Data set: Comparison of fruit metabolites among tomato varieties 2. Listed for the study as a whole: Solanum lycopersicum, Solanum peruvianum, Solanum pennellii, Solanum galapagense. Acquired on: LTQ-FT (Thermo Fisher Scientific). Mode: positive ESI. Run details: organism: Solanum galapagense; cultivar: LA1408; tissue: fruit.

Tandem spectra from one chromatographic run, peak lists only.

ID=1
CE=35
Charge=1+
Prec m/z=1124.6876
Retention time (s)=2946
1066.617; 999 | 1065.598; 856 | 1106.589; 259 | 1105.613; 182
995.627; 77 | 994.619; 74

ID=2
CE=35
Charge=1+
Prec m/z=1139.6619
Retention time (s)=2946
1081.558; 999 | 1121.588; 390 | 1010.594; 46

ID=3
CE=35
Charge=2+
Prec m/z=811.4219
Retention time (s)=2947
736.903; 999 | 680.636; 352 | 788.547; 196 | 679.957; 193
1165.545; 159 | 723.041; 144 | 666.361; 132 | 1164.524; 82
794.097; 72 | 1066.453; 67

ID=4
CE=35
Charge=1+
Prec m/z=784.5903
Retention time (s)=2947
520.407; 999 | 504.448; 963 | 502.136; 481 | 543.103; 428
368.316; 251 | 709.415; 183 | 430.391; 152 | 522.340; 133
521.677; 130 | 331.308; 128

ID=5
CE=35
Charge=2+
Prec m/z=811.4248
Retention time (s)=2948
736.985; 999 | 680.454; 467 | 788.519; 167 | 1165.515; 136
666.216; 109 | 723.024; 106 | 793.637; 65 | 1164.571; 60
1066.502; 58 | 728.122; 56

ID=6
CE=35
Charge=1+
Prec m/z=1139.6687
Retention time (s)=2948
1081.540; 999 | 1121.540; 383

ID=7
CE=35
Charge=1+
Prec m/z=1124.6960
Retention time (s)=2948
1066.680; 999 | 1065.780; 804 | 1106.637; 266 | 1105.661; 156
995.572; 79 | 994.589; 57 | 1038.690; 49

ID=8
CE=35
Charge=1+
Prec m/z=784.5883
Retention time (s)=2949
502.391; 999 | 504.353; 715 | 520.360; 539 | 601.427; 484
522.524; 339 | 554.379; 268 | 429.173; 230 | 599.263; 204
448.358; 166 | 748.332; 115

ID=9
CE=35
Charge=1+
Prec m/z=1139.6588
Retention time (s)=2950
1081.500; 999 | 1121.520; 378 | 1082.535; 43

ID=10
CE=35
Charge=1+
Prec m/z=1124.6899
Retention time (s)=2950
1066.547; 999 | 1106.561; 233 | 995.634; 49

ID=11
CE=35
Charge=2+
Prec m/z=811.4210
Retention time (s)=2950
736.770; 999 | 680.355; 579 | 737.439; 320 | 788.441; 219
1165.541; 157 | 722.838; 121 | 793.574; 119 | 1164.510; 99
666.449; 94 | 1222.496; 76

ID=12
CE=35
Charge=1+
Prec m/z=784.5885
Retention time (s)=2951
504.477; 999 | 502.124; 750 | 520.445; 723 | 499.517; 466
577.219; 333 | 601.395; 216 | 655.481; 194 | 724.291; 192
596.491; 169 | 478.074; 101

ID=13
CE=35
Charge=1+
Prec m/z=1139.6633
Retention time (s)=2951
1081.521; 999 | 1121.527; 399 | 1010.574; 44

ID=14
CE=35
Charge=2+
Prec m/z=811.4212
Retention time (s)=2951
736.765; 999 | 680.343; 668 | 737.484; 332 | 788.475; 247
1165.502; 212 | 666.279; 175 | 793.725; 142 | 722.866; 141
1066.542; 98 | 1222.519; 88

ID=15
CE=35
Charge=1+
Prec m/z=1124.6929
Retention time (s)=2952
1066.648; 999 | 1106.514; 271 | 1065.844; 175 | 995.579; 71
1067.639; 45 | 1096.470; 43

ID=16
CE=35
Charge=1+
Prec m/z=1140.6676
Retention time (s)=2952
1082.590; 999 | 1122.599; 423 | 1081.677; 263 | 1121.759; 80

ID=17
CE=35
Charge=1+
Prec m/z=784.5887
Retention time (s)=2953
502.478; 999 | 504.284; 805 | 522.470; 713 | 520.354; 599
505.319; 257 | 630.535; 165 | 309.229; 142 | 283.274; 117
671.477; 115 | 576.205; 74

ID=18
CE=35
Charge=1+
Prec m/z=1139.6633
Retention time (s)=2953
1081.556; 999 | 1121.526; 391

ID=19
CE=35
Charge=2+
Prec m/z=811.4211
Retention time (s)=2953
736.919; 999 | 680.234; 361 | 788.481; 160 | 1165.506; 151
666.351; 150 | 681.073; 107 | 723.217; 102 | 1222.482; 68
793.767; 55 | 1164.491; 52

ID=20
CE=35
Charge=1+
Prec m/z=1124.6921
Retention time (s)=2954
1066.646; 999 | 1065.638; 311 | 1106.628; 233 | 1105.771; 88
995.537; 60

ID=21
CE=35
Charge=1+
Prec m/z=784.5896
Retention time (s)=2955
502.328; 999 | 504.422; 721 | 520.330; 574 | 522.170; 360
758.297; 186 | 488.332; 180 | 724.271; 153 | 696.503; 94
316.196; 48

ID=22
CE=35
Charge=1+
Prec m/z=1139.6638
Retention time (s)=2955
1081.558; 999 | 1121.548; 369 | 1010.531; 44

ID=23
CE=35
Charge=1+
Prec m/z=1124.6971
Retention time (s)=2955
1066.608; 999 | 1106.585; 292 | 1065.806; 143 | 995.710; 66
1038.534; 51 | 1067.700; 49

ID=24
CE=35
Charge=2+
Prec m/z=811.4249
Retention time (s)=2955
736.779; 999 | 680.223; 621 | 737.467; 404 | 788.564; 225
722.938; 207 | 1165.485; 203 | 681.020; 183 | 666.224; 151
728.049; 102 | 1066.462; 89

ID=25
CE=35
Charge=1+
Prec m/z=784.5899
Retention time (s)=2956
504.310; 999 | 520.299; 698 | 502.427; 532 | 601.426; 185
522.366; 150 | 503.055; 135 | 725.468; 115 | 518.375; 114
283.320; 102 | 512.106; 88

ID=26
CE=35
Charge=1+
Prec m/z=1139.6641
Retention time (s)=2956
1081.573; 999 | 1121.588; 419 | 1010.486; 52

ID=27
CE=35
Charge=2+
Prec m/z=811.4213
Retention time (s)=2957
736.909; 999 | 680.354; 486 | 1165.453; 146 | 722.960; 129
788.382; 124 | 666.208; 101 | 1222.570; 75 | 789.069; 69
1164.484; 68 | 1066.415; 59

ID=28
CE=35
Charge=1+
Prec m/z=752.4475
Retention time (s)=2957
247.066; 999 | 271.190; 139 | 506.207; 73 | 716.830; 69
470.451; 45

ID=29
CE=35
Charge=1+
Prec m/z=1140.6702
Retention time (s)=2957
1082.555; 999 | 1081.538; 471 | 1122.556; 393 | 1121.555; 173

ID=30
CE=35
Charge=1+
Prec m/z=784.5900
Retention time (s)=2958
502.260; 999 | 520.425; 462 | 592.307; 399 | 504.494; 325
597.361; 225 | 522.411; 197 | 671.553; 192 | 503.759; 170
610.842; 154 | 601.406; 122

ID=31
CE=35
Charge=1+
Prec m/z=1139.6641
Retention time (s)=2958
1081.526; 999 | 1121.568; 377 | 1010.511; 45

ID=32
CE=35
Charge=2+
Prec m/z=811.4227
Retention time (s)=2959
736.787; 999 | 680.230; 467 | 737.444; 328 | 788.527; 265
1165.539; 150 | 681.000; 145 | 722.816; 120 | 666.176; 110
1164.654; 104 | 793.605; 78

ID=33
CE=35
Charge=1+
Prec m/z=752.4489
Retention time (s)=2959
247.067; 999 | 271.296; 82 | 632.499; 63 | 471.091; 59
506.099; 49 | 575.604; 42

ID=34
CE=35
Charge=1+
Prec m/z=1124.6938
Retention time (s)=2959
1066.609; 999 | 1106.623; 257 | 1065.579; 175 | 995.705; 72
1067.553; 52 | 1105.750; 47

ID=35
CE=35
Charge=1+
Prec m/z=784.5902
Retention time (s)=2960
502.399; 999 | 520.368; 743 | 504.467; 426 | 601.621; 365
752.630; 257 | 522.448; 173 | 455.417; 61 | 713.620; 57
571.586; 53 | 598.589; 53

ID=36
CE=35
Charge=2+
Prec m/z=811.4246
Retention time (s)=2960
736.779; 999 | 680.248; 499 | 737.496; 338 | 1165.546; 203
788.450; 189 | 666.665; 150 | 680.954; 139 | 722.959; 131
793.778; 127 | 1164.459; 91

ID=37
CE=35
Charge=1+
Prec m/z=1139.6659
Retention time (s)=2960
1081.592; 999 | 1121.562; 375

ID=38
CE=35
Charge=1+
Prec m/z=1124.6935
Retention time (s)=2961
1066.532; 999 | 1106.624; 187 | 995.630; 52 | 1096.550; 41

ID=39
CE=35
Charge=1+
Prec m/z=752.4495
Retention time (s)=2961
247.115; 999 | 271.183; 130 | 717.099; 100 | 470.764; 89
506.167; 73 | 611.496; 54 | 432.281; 43

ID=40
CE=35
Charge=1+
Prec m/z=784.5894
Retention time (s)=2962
502.364; 999 | 504.439; 958 | 731.178; 401 | 522.286; 340
387.404; 187 | 601.406; 123 | 418.178; 100 | 478.564; 98
485.576; 87 | 657.128; 85

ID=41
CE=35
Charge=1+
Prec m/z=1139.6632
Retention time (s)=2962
1081.531; 999 | 1121.550; 400

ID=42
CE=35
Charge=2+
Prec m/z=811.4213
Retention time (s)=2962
736.776; 999 | 680.248; 516 | 737.496; 338 | 788.696; 197
1165.526; 178 | 666.132; 144 | 680.957; 143 | 722.844; 117
1164.541; 102 | 1222.529; 79

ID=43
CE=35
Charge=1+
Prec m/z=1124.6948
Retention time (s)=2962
1066.570; 999 | 1065.563; 247 | 1106.592; 231 | 995.616; 65
1105.714; 61 | 1067.610; 40

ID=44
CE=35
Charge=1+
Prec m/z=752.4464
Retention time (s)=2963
247.099; 999 | 271.158; 132 | 716.903; 73 | 471.061; 67
624.094; 47 | 470.111; 43 | 528.760; 42

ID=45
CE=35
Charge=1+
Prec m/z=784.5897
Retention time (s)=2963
520.251; 999 | 504.613; 635 | 671.271; 536 | 601.567; 502
502.467; 401 | 560.347; 245 | 528.432; 191 | 522.382; 149
573.767; 84 | 479.195; 53

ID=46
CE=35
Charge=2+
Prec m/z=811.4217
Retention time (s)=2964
736.727; 999 | 680.529; 479 | 737.496; 264 | 1165.549; 183
722.878; 175 | 788.372; 168 | 666.163; 118 | 679.771; 111
789.060; 102 | 793.958; 100

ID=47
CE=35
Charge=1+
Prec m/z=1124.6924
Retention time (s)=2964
1066.602; 999 | 1106.511; 307 | 1065.705; 186 | 995.488; 76
1096.572; 41 | 1067.671; 41

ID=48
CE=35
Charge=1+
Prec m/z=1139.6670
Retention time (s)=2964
1081.543; 999 | 1121.608; 388 | 1010.481; 43

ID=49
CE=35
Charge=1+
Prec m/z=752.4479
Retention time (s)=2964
247.087; 999 | 716.890; 133 | 576.529; 114 | 734.807; 102
423.210; 86 | 463.915; 85 | 624.020; 80 | 523.339; 78
506.195; 73 | 539.266; 68

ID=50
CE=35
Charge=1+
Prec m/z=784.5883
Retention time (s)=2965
504.452; 999 | 522.496; 455 | 520.348; 450 | 502.370; 277
748.361; 206 | 601.454; 178 | 629.219; 129 | 552.467; 116
319.142; 94 | 472.013; 75

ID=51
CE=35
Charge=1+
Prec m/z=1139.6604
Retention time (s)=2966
1081.565; 999 | 1121.552; 368

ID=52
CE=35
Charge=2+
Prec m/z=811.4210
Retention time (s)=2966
736.942; 999 | 680.330; 442 | 788.508; 163 | 1165.554; 152
666.247; 93 | 722.766; 76 | 1164.591; 64 | 1222.568; 56
802.052; 55 | 1066.518; 52

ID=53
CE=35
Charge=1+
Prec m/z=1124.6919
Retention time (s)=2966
1066.618; 999 | 1065.624; 299 | 1106.655; 253 | 995.680; 69
1105.786; 66 | 1067.534; 45 | 1038.618; 41 | 1096.667; 41

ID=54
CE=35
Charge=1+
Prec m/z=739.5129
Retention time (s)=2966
598.423; 999 | 597.609; 155

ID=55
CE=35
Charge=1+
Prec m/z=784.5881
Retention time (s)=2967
504.280; 999 | 502.503; 669 | 520.017; 505 | 522.419; 497
601.475; 205 | 499.490; 175 | 479.152; 157 | 445.261; 142
489.159; 107 | 501.762; 95

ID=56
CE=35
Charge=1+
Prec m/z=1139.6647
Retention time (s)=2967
1081.586; 999 | 1121.591; 401 | 1010.469; 44

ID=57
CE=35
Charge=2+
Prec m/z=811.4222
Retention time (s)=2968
736.827; 999 | 680.502; 493 | 737.583; 282 | 1165.512; 200
666.367; 187 | 788.315; 125 | 722.805; 124 | 793.637; 121
1222.543; 90 | 1066.431; 81

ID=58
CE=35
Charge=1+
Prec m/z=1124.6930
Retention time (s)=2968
1066.620; 999 | 1106.495; 319 | 1065.842; 255 | 995.504; 74
1096.526; 59 | 1067.644; 59

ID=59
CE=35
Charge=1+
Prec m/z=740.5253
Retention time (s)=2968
599.342; 999

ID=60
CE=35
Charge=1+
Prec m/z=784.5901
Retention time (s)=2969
502.551; 999 | 504.473; 371 | 619.444; 331 | 520.139; 233
601.469; 151 | 522.325; 129 | 671.015; 95 | 599.562; 91
517.345; 82 | 766.710; 49

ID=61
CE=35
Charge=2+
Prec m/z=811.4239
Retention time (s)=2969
736.761; 999 | 680.270; 509 | 737.457; 283 | 788.470; 227
1165.540; 162 | 680.962; 153 | 666.183; 136 | 722.833; 119
1066.528; 98 | 1164.574; 91

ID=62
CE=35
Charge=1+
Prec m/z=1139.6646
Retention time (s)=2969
1081.546; 999 | 1121.536; 393

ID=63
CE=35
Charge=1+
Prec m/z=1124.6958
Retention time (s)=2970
1066.583; 999 | 1106.577; 280 | 1065.718; 232 | 995.674; 72
1105.822; 47 | 1067.605; 46 | 1038.603; 45

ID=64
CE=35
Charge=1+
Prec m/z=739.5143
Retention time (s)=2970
598.406; 999 | 597.659; 151

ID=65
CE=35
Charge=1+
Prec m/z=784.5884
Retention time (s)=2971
504.416; 999 | 467.448; 678 | 643.329; 440 | 520.495; 407
766.893; 382 | 601.599; 369 | 607.515; 321 | 656.053; 308
502.414; 301 | 691.561; 247

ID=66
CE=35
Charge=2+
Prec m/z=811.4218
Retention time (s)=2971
737.030; 999 | 680.336; 612 | 736.417; 254 | 788.478; 244
1165.516; 160 | 666.195; 141 | 722.876; 95 | 1066.469; 81
1164.514; 80 | 794.046; 79

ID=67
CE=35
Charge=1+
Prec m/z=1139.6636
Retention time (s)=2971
1081.562; 999 | 1121.595; 392 | 1010.501; 45

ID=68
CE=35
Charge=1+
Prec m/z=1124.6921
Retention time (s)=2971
1066.619; 999 | 1065.614; 701 | 1106.640; 253 | 1105.633; 149
995.593; 69 | 994.604; 57 | 1096.722; 40

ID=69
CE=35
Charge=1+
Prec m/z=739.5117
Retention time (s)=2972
598.463; 999 | 597.680; 245

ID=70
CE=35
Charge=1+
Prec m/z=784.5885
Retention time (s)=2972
502.389; 999 | 504.508; 990 | 520.381; 826 | 724.157; 649
522.214; 430 | 560.576; 374 | 764.967; 334 | 601.673; 301
572.462; 253 | 528.004; 190

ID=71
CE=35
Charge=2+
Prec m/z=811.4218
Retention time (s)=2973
736.947; 999 | 680.316; 482 | 788.428; 146 | 1165.483; 144
666.549; 122 | 681.037; 116 | 793.677; 89 | 722.772; 88
1222.546; 71 | 1164.534; 69

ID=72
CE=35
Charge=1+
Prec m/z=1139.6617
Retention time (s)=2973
1081.575; 999 | 1121.570; 394 | 1010.518; 46

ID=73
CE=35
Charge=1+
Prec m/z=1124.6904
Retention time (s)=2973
1066.518; 999 | 1106.557; 283 | 995.547; 68

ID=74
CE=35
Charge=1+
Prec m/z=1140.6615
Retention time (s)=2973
1082.579; 999 | 1081.618; 517 | 1122.568; 409 | 1121.690; 189

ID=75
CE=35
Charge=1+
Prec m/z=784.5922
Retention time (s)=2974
502.329; 999 | 505.431; 794 | 703.827; 794 | 610.421; 707
504.528; 706 | 764.342; 526 | 376.923; 508 | 503.694; 456
522.446; 419 | 488.384; 397

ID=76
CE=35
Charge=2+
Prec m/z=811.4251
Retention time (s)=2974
737.002; 999 | 680.386; 524 | 788.510; 180 | 1165.484; 170
723.043; 136 | 736.355; 131 | 666.510; 118 | 793.694; 108
1066.431; 84 | 1164.479; 71

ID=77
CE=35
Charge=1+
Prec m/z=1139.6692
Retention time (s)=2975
1081.529; 999 | 1121.570; 382 | 1010.480; 43

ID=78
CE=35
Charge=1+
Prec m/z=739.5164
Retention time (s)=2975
598.318; 999

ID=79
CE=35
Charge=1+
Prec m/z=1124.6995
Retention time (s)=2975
1066.589; 999 | 1065.685; 361 | 1106.618; 260 | 1105.723; 79
995.608; 78 | 1038.591; 46

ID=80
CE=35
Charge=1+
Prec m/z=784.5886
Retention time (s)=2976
502.316; 999 | 522.302; 618 | 520.222; 567 | 656.299; 489
684.188; 461 | 709.801; 447 | 428.945; 356 | 504.237; 217
445.474; 205 | 599.350; 201

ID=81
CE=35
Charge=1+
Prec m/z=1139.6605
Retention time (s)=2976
1081.546; 999 | 1121.581; 390 | 1010.573; 49

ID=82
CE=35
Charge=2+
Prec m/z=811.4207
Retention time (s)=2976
736.752; 999 | 680.396; 719 | 737.472; 330 | 1165.532; 189
788.293; 150 | 793.656; 150 | 666.211; 145 | 722.818; 129
788.963; 113 | 1222.535; 95

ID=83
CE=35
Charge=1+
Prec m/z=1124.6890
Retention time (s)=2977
1066.575; 999 | 1065.542; 473 | 1106.632; 224 | 1105.741; 141
995.611; 66 | 1038.642; 43

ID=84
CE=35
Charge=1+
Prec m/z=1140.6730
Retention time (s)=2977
1082.586; 999 | 1122.625; 371 | 1081.637; 368 | 1121.828; 170

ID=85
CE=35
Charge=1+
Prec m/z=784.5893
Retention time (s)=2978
502.515; 999 | 558.911; 333 | 504.494; 309 | 542.611; 250
522.208; 219 | 520.309; 195 | 643.007; 132 | 740.710; 102
601.843; 99 | 759.203; 78

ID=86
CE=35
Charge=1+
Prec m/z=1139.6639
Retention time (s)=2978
1081.507; 999 | 1121.569; 380

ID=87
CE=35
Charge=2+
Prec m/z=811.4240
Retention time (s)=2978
736.833; 999 | 680.275; 452 | 737.604; 271 | 788.504; 238
680.965; 186 | 1165.555; 165 | 666.237; 151 | 722.865; 117
793.585; 90 | 728.214; 83

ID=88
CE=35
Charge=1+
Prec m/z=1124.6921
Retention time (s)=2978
1066.577; 999 | 1065.563; 275 | 1106.659; 227 | 1105.740; 84
995.538; 72 | 1038.622; 48

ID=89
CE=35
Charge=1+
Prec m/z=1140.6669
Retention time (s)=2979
1082.597; 999 | 1081.569; 385 | 1122.621; 365 | 1121.764; 156

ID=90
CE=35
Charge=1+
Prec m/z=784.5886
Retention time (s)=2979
504.215; 999 | 624.023; 225 | 520.210; 199 | 751.708; 169
763.346; 166 | 640.644; 158 | 503.327; 127 | 643.785; 110
502.463; 84 | 616.499; 74

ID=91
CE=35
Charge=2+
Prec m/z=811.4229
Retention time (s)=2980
736.773; 999 | 680.198; 492 | 737.399; 307 | 788.535; 273
1165.561; 183 | 680.987; 165 | 666.230; 129 | 722.733; 95
1222.532; 84 | 723.412; 78

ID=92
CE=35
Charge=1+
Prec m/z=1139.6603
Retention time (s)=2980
1081.530; 999 | 1121.597; 413

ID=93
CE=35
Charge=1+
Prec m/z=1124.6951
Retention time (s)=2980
1066.615; 999 | 1065.656; 768 | 1106.614; 262 | 1105.647; 177
995.603; 70 | 994.618; 58 | 1096.677; 44

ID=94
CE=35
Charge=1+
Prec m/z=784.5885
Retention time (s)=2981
504.404; 999 | 502.395; 957 | 520.333; 431 | 522.365; 297
573.251; 278 | 309.321; 155 | 377.396; 116 | 445.839; 111
712.420; 110 | 479.347; 108

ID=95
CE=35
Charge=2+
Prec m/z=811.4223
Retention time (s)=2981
736.932; 999 | 680.361; 519 | 1165.563; 140 | 788.330; 119
722.860; 103 | 666.549; 97 | 1222.590; 84 | 1164.669; 83
737.889; 81 | 1066.398; 69

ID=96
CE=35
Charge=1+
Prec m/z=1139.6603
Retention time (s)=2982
1081.571; 999 | 1121.561; 388

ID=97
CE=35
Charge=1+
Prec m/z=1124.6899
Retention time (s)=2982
1065.617; 999 | 1066.598; 932 | 1106.584; 233 | 1105.622; 232
994.603; 69 | 995.602; 65

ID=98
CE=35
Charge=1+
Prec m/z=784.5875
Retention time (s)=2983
502.386; 999 | 504.587; 912 | 522.355; 571 | 559.041; 255
601.668; 246 | 428.148; 221 | 417.192; 217 | 520.449; 172
721.010; 159 | 767.418; 133

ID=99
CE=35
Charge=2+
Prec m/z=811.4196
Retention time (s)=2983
736.963; 999 | 680.486; 386 | 788.493; 163 | 1165.501; 120
723.029; 110 | 679.855; 102 | 666.230; 88 | 1222.542; 76
737.962; 60 | 793.995; 57

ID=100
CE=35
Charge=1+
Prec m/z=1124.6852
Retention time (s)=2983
1066.577; 999 | 1065.551; 294 | 1106.559; 239 | 995.573; 68
1105.578; 52
